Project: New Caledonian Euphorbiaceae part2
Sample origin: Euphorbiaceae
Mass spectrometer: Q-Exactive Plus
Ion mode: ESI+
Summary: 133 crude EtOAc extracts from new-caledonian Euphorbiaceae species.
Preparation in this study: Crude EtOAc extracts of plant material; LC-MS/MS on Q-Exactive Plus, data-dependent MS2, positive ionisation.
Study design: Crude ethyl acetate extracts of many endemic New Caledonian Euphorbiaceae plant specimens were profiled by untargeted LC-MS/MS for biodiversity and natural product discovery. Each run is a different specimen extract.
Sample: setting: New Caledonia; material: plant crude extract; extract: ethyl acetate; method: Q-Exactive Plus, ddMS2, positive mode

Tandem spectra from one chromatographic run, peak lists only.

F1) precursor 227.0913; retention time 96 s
181.049:100 140.047:43 73.029:39 155.070:36 209.081:13 123.044:8 167.004:5 181.083:5 182.052:5 55.019:5 95.050:4 167.070:3 142.950:2 165.007:2

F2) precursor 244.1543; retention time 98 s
114.092:100 85.065:75 113.060:45 132.102:16 115.095:4 166.996:4 185.006:3

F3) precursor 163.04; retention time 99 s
163.039:100 84.960:34 107.049:25 102.971:3 79.055:2 134.979:1 108.053:1 55.935:1

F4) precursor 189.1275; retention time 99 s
189.127:100 171.117:86 156.093:30 147.117:24 145.101:24 144.947:21 159.117:14 119.086:14 79.022:14 147.080:9 174.104:9 133.101:7 161.132:7 105.070:4

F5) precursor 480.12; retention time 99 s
317.084:100 480.118:23 318.088:21 185.021:11 229.068:9 451.121:8 347.073:7 63.966:6 185.042:6 73.029:5 319.088:4 452.124:3 348.076:2 63.969:2

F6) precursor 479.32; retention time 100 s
479.320:100 317.084:94 185.022:9 451.121:8 229.068:8 318.087:7 347.073:7 185.042:5 73.029:5

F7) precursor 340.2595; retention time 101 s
209.165:100 114.092:85 96.081:80 340.259:65 227.175:43 113.108:35 322.249:32 69.070:19 228.158:12 226.191:11 210.168:7 150.951:4 137.060:4 79.055:3

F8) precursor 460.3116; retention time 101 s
89.060:100 133.086:39 87.045:3 281.042:3

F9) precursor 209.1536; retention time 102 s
109.065:100 99.044:22 203.938:21 153.091:18 95.050:12 185.928:9 133.101:7 186.927:6 209.153:6 93.070:5 71.050:5 135.080:5 191.143:5 57.071:5

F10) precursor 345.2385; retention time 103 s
114.092:100 228.159:54 327.227:22 132.102:17 245.185:12 64.011:8 227.176:8 96.081:7 64.015:4 115.076:4 55.055:4

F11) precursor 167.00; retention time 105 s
157.011:100 134.920:36 142.967:25 61.011:21 141.016:18 79.022:18 139.000:15 152.930:10 88.953:9 107.086:8 149.023:7 115.964:7 143.967:7 149.096:5

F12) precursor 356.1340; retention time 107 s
134.060:100 106.065:35 85.029:6 250.107:5 194.081:4 176.071:4
